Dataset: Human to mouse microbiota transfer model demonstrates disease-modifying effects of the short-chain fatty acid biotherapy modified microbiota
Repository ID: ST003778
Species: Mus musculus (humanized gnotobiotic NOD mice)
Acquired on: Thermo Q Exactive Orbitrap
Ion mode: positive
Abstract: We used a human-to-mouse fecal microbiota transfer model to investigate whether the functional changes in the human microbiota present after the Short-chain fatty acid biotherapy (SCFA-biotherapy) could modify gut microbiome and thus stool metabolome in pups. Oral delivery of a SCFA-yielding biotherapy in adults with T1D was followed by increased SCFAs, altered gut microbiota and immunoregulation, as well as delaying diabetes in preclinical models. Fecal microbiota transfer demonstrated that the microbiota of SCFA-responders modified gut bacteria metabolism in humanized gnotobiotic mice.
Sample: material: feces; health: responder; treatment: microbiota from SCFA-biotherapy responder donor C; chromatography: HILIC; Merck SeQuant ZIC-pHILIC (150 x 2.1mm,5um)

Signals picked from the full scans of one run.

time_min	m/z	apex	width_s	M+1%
15.63	316.187	1.4e6	20	-
15.65	277.123	3.6e6	25	-
15.65	252.108	2.0e6	17	-
15.65	168.079	1.3e6	45	-
15.66	264.619	2.2e6	14	-
15.66	195.029	1.8e6	15	-
15.66	198.040	1.2e6	14	-
15.66	343.187	1.1e6	15	-
15.66	375.117	1.0e6	15	-
15.68	452.215	2.1e6	15	46
15.68	348.071	1.4e6	15	-
15.68	297.096	9.5e5	12	-
15.69	150.076	2.0e6	15	-
15.69	374.097	1.7e6	14	-
15.69	241.119	1.7e6	17	-
15.69	231.098	1.4e6	14	-
15.71	445.194	2.6e6	40	-
15.72	246.109	3.8e6	17	14
15.72	323.145	2.4e6	25	-
15.72	340.187	1.0e6	91	-
15.74	269.186	2.4e6	40	-
15.75	360.176	2.2e6	17	-
15.75	342.166	2.0e6	23	-
15.75	117.055	1.9e6	12	-
15.75	398.133	1.9e6	14	-
15.75	273.061	9.9e5	14	-
15.77	324.130	1.3e6	27	-
15.79	389.119	2.1e6	17	-
15.79	282.084	9.9e5	16	-
15.80	290.088	2.2e6	26	-
15.80	446.193	1.2e6	21	-
15.83	97.991	2.5e6	91	-
15.85	298.104	2.6e6	27	17
15.85	242.125	1.9e6	14	-
15.85	305.147	1.5e6	18	-
15.85	215.063	9.9e5	15	-
15.86	198.086	4.8e6	14	10
15.86	367.114	3.0e6	17	20
15.86	113.071	2.5e6	13	-
15.86	321.066	1.4e6	16	-
15.88	177.100	1.0e6	12	-
15.89	296.161	1.9e6	16	21
15.91	127.069	4.7e6	13	-
15.91	330.119	2.3e6	16	-
15.92	370.173	2.7e6	19	-
15.92	339.155	1.5e6	14	-
15.92	344.157	1.4e6	19	-
15.92	429.247	1.2e6	15	-
15.92	114.103	1.1e6	14	-
15.92	110.057	1.0e6	12	-
15.92	232.082	1.0e6	18	-
15.94	324.192	2.6e6	14	20
15.96	492.194	2.1e6	41	37
15.96	358.210	1.2e6	14	-
15.97	209.140	2.0e6	15	-
15.97	225.124	1.4e6	16	-
15.97	325.149	1.3e6	15	-
15.97	176.129	1.2e6	18	-
15.99	366.131	9.4e5	15	-
16.00	267.135	1.7e6	14	27
16.00	344.194	9.8e5	13	-
16.02	246.157	3.5e6	29	-
16.02	334.162	2.0e6	22	-
16.02	246.127	1.9e6	98	35
16.02	261.157	1.8e6	15	-
16.02	472.209	1.5e6	37	34
16.02	351.069	1.5e6	26	-
16.03	266.187	9.4e5	26	-
16.05	310.177	3.7e6	17	15
16.05	218.151	2.9e6	19	15
16.06	375.176	4.5e6	17	31
16.06	276.168	1.0e6	16	-
16.08	244.166	2.0e6	60	-
16.08	234.044	1.7e6	18	-
16.09	307.096	2.8e6	15	-
16.09	192.033	1.0e6	17	-
16.11	270.101	2.1e6	14	16
16.11	271.129	1.8e6	15	-
16.11	260.077	1.1e6	25	-
16.13	231.191	1.9e6	22	-
16.14	427.245	3.6e6	19	-
16.14	319.162	3.1e6	19	-
16.14	289.096	1.2e6	46	-
16.16	257.150	3.2e6	20	-
16.16	291.155	2.0e6	18	-
16.16	283.141	1.0e6	15	-
16.17	513.123	9.9e5	63	-
16.19	261.145	2.4e6	13	-
16.20	407.230	4.6e6	17	-
16.20	269.137	1.9e6	16	-
16.22	171.150	2.8e6	27	12
16.22	343.162	1.3e6	25	-
16.22	221.077	1.3e6	13	-
16.22	192.139	1.3e6	76	-
16.25	220.082	1.4e6	17	-
16.28	197.099	1.4e6	19	23
16.30	304.188	1.6e6	17	18
16.30	408.234	9.4e5	17	-
16.33	271.141	3.7e6	19	27
16.34	326.050	3.6e6	98	-
16.39	327.107	3.5e6	14	-
16.39	285.157	1.2e6	23	-
16.40	267.135	1.7e6	14	-
16.40	511.293	9.8e5	50	-
16.42	264.072	2.2e6	14	-
16.42	421.245	1.4e6	20	27
16.42	236.114	9.3e5	18	-
16.44	317.146	3.8e6	19	16
16.45	278.088	1.5e6	24	-
16.45	282.194	1.1e6	24	-
16.47	262.050	1.1e6	16	-
16.48	262.140	2.0e6	13	-
16.50	378.188	2.9e6	16	-
16.50	185.056	1.4e6	16	-
16.50	205.986	1.1e6	18	-
16.50	277.152	9.7e5	13	-
16.51	329.098	3.5e6	14	20
16.51	326.172	2.8e6	16	-
16.51	404.215	2.4e6	29	18
16.51	531.268	2.3e6	30	-
16.51	253.119	1.4e6	15	-
16.51	234.109	9.9e5	20	-
16.53	302.155	1.2e6	52	-
16.56	301.117	1.5e6	22	-
16.57	466.215	1.9e6	18	26
16.59	292.103	1.4e6	17	-
16.59	276.155	1.2e6	18	-
16.61	312.156	1.0e6	20	-
16.62	246.109	2.2e6	15	-
16.64	94.930	2.6e6	23	-
16.64	305.147	1.6e6	20	-
16.64	413.229	1.1e6	18	-
16.64	272.136	1.0e6	15	-
16.71	393.214	3.3e6	17	24
16.71	160.902	2.6e6	47	-
16.71	367.206	1.2e6	29	-
16.71	304.162	1.1e6	15	-
16.73	258.120	1.2e6	14	-
16.73	344.158	9.6e5	13	-
16.74	176.876	3.0e6	40	-
16.74	633.273	9.3e5	18	35
16.79	310.177	1.8e6	17	-
16.81	132.102	1.5e6	33	-
16.84	257.091	1.0e6	14	-
16.85	372.192	1.3e6	17	24
16.87	522.204	5.1e6	41	22
16.88	543.134	2.7e6	36	22
16.88	337.173	2.1e6	18	-
16.88	364.101	1.6e6	27	18
16.90	232.141	2.3e6	17	-
16.91	258.145	1.5e6	15	15
16.91	222.109	1.2e6	14	-
16.93	191.140	1.3e6	20	-
16.93	180.124	1.1e6	20	-
16.94	584.160	4.3e6	28	26
16.96	146.166	3.8e6	162	-
16.97	437.240	2.4e6	16	28
16.97	372.229	1.2e6	17	-
16.99	287.101	1.2e6	16	-
17.00	227.114	1.4e6	16	-
17.00	546.204	1.1e6	30	-
17.00	329.207	1.1e6	29	-
17.00	289.067	1.1e6	21	-
17.02	279.156	2.7e6	29	-
17.02	307.250	1.8e6	50	-
17.02	233.150	1.6e6	14	-
17.02	563.230	1.5e6	25	-
17.02	309.087	1.1e6	18	-
17.03	273.157	1.3e6	16	-
17.03	420.198	1.2e6	14	-
17.05	449.240	2.7e6	25	27
17.05	319.201	2.3e6	16	-
17.05	218.125	2.0e6	16	-
17.05	279.139	1.0e6	15	-
17.07	319.100	2.4e6	8	-
17.07	395.074	2.3e6	17	-
17.07	379.101	2.0e6	17	-
17.07	302.172	1.9e6	27	-
17.07	491.301	1.9e6	59	29
17.07	323.156	1.3e6	12	-
17.07	190.119	1.2e6	15	-
17.07	389.192	1.2e6	12	-
17.07	366.140	1.2e6	32	-
17.07	272.659	1.1e6	25	-
17.08	265.130	5.3e6	24	16
17.08	399.225	5.1e6	17	20
17.08	327.147	3.2e6	15	-
17.08	363.152	1.7e6	16	-
17.08	684.256	1.4e6	37	-
17.08	659.297	1.1e6	9	-
17.08	343.187	1.1e6	19	-
17.08	394.194	1.0e6	23	-
17.08	530.251	9.7e5	16	-
17.10	637.316	4.9e6	10	31
17.11	654.246	1.5e6	29	-
17.11	350.140	1.4e6	15	-
17.11	675.270	1.3e6	11	-
17.11	717.468	1.3e6	23	-
17.11	423.136	1.1e6	22	-
17.14	452.225	2.6e6	19	-
